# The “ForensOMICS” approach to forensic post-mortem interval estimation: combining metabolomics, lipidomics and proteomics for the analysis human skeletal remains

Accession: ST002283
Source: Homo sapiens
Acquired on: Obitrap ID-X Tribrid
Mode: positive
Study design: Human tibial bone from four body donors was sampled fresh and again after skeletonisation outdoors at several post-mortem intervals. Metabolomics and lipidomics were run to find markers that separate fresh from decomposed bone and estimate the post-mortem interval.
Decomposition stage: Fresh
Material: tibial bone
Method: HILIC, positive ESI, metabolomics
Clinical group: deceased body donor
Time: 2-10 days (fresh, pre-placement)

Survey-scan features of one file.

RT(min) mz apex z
6.91 712.5056 1.5e5 -
6.91 721.5050 1.3e5 -
6.91 494.3176 1.3e5 -
6.91 157.1078 1.3e5 -
6.91 880.1101 1.2e5 2
6.91 582.3691 1.1e5 -
6.91 655.4123 1.1e5 -
6.91 744.5818 1.0e5 -
6.91 568.0283 9.6e4 -
6.91 583.0739 9.6e4 -
6.91 858.5993 9.2e4 -
6.91 616.9580 9.1e4 -
6.91 708.5094 8.7e4 1
6.91 132.1014 8.6e4 -
6.91 848.5145 8.5e4 -
6.91 412.2183 8.2e4 -
6.91 598.0836 8.0e4 -
6.91 622.4390 7.5e4 -
6.91 946.1532 7.0e4 -
6.91 512.4147 7.0e4 -
6.91 929.5752 6.9e4 -
6.91 739.5342 6.3e4 -
6.91 902.6258 6.2e4 -
6.91 804.4879 5.8e4 -
6.91 124.0865 5.7e4 -
6.91 393.2091 5.7e4 -
6.91 469.2394 5.6e4 -
6.91 585.4429 5.1e4 -
6.91 685.5639 5.0e4 -
6.91 668.9823 5.0e4 -
6.91 644.9066 4.9e4 -
6.91 805.5730 4.8e4 -
6.91 695.5084 4.7e4 -
6.91 613.3292 4.7e4 -
6.91 227.1746 4.6e4 -
6.91 936.5675 4.5e4 -
6.91 196.1254 4.5e4 -
6.91 272.1233 4.5e4 -
6.91 783.5610 4.4e4 -
6.91 510.4352 4.2e4 -
6.91 415.2537 4.2e4 -
6.94 186.9557 4.9e4 -
6.97 652.4096 2.0e5 -
6.97 288.1659 1.9e5 -
6.97 173.4583 1.4e5 -
6.97 203.1021 1.2e5 -
6.97 399.1983 1.1e5 -
6.97 592.4178 1.1e5 -
6.97 844.0826 7.5e4 -
6.97 286.1754 6.6e4 -
6.97 162.1021 6.2e4 -
6.97 444.2563 6.0e4 -
6.97 833.6371 5.3e4 -
6.97 717.5209 5.3e4 -
6.97 125.1069 4.7e4 -
6.97 358.2072 4.6e4 -
6.97 556.4403 4.4e4 -
7.00 112.0501 9.3e4 -
7.01 430.7932 4.8e4 -
7.01 429.8092 4.2e4 -
7.02 112.0865 4.2e4 -
7.03 132.1127 9.4e4 -
7.04 178.1432 2.3e5 -
7.04 146.1171 1.5e5 -
7.04 141.9581 1.0e5 -
7.04 553.7236 7.1e4 -
7.04 182.9845 5.9e4 -
7.04 784.4878 5.6e4 -
7.04 525.2653 5.3e4 -
7.04 454.2288 4.4e4 -
7.05 139.9874 1.5e5 -
7.05 740.4620 9.1e4 -
7.05 651.4821 5.2e4 2
7.05 451.8138 5.0e4 -
7.06 469.7991 2.7e5 -
7.06 410.7873 1.6e5 -
7.06 587.7371 1.5e5 -
7.06 488.8210 1.1e5 -
7.06 427.8136 1.1e5 -
7.06 510.8255 1.1e5 -
7.06 186.9804 1.1e5 -
7.06 428.7974 1.0e5 -
7.06 140.9952 1.0e5 -
7.06 143.9585 9.9e4 -
7.06 451.7888 9.8e4 -
7.06 301.8875 8.9e4 -
7.06 638.6982 8.8e4 -
7.06 687.6383 8.8e4 -
7.06 280.8669 8.4e4 -
7.06 588.7213 8.3e4 -
7.06 487.8098 8.1e4 -
7.06 568.7153 7.4e4 -
7.06 468.8150 6.6e4 -
7.06 141.9828 6.5e4 -
7.06 412.7828 6.2e4 -
7.06 239.1859 6.0e4 -
7.06 145.9539 5.8e4 -
7.06 128.9503 5.0e4 -
7.06 535.8366 4.9e4 -
7.06 508.9929 4.5e4 -
